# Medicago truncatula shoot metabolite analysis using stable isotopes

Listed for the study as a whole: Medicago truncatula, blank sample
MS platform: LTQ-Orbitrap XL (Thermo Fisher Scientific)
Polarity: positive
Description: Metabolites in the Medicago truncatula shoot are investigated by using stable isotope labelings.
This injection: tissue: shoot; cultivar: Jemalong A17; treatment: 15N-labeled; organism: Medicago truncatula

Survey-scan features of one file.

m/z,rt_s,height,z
753.167,1457,2.3e5,1
412.218,1459,5.4e5,1
533.130,1459,1.9e5,1
407.124,1459,1.4e5,-
685.253,1459,1.2e5,1
377.181,1461,7.2e5,1
417.174,1461,3.5e5,1
563.140,1461,3.0e5,1
359.171,1461,2.7e5,1
217.073,1461,1.2e5,-
504.281,1463,5.4e5,1
393.116,1463,3.9e5,1
346.045,1463,2.7e5,-
934.466,1463,1.6e5,1
497.170,1463,1.5e5,1
335.113,1463,1.1e5,-
205.044,1464,2.8e5,2
1135.555,1464,2.5e5,1
519.333,1464,1.6e5,1
681.386,1464,1.5e5,-
542.214,1464,1.4e5,1
416.192,1464,1.2e5,-
1105.509,1464,1.2e5,1
382.213,1464,1.1e5,-
377.135,1466,4.6e5,1
1253.582,1466,3.5e5,1
337.155,1466,2.9e5,1
646.268,1466,2.5e5,2
378.132,1466,2.2e5,-
1270.609,1466,2.0e5,1
1121.540,1466,1.9e5,-
535.146,1466,1.3e5,1
336.158,1466,1.3e5,-
973.466,1466,1.2e5,1
335.161,1466,1.1e5,-
783.178,1468,7.7e5,1
799.173,1468,6.3e5,1
334.223,1468,4.5e5,1
748.325,1468,3.0e5,1
715.263,1468,2.2e5,1
